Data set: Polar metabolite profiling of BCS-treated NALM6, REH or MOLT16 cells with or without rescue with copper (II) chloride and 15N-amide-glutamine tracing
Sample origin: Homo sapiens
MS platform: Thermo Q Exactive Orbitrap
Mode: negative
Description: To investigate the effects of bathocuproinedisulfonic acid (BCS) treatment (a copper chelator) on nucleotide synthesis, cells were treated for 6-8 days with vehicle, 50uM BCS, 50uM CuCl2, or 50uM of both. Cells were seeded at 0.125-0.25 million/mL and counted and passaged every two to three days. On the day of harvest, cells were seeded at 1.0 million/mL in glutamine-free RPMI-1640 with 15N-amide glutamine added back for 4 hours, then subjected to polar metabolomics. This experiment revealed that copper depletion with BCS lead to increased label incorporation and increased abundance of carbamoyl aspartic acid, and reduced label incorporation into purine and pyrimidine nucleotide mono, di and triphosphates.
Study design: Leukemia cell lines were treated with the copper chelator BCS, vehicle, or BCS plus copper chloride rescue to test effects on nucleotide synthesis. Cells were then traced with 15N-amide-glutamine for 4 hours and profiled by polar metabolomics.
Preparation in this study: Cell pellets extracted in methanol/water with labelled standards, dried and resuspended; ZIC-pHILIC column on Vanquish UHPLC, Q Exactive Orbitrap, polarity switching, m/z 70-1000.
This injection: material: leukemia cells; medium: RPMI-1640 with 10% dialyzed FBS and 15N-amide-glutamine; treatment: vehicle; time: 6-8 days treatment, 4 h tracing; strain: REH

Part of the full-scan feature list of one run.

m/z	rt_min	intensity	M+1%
148.053	0.48	7.8e5	-
91.030	0.48	7.5e5	-
134.038	0.48	7.5e5	-
136.053	0.48	6.9e5	6
145.054	0.48	6.6e5	-
121.054	0.48	5.5e5	-
163.064	0.48	5.4e5	9
131.038	0.48	5.0e5	-
92.026	0.48	4.8e5	-
175.064	0.48	3.7e5	-
147.069	0.48	3.5e5	-
171.069	0.48	3.4e5	-
164.048	0.48	2.9e5	-
149.048	0.48	2.9e5	-
189.080	0.48	2.7e5	-
152.048	0.48	2.5e5	-
150.032	0.48	2.4e5	-
138.069	0.48	2.4e5	-
160.053	0.48	2.4e5	-
202.075	0.48	2.4e5	-
161.048	0.48	2.3e5	-
146.038	0.48	2.3e5	-
105.047	0.48	2.3e5	-
138.032	0.48	2.3e5	-
133.042	0.48	2.2e5	-
116.027	0.48	2.0e5	-
166.064	0.48	2.0e5	-
187.064	0.48	1.9e5	-
178.064	0.48	1.9e5	-
191.059	0.48	1.9e5	-
173.048	0.48	1.8e5	-
135.069	0.48	1.7e5	-
107.038	0.51	6.3e5	-
108.022	0.51	2.6e5	-
179.059	0.51	2.5e5	-
177.080	0.51	2.4e5	-
107.026	0.51	2.1e5	-
140.048	0.51	1.9e5	-
120.022	0.68	2.7e5	-
232.926	0.68	1.7e5	-
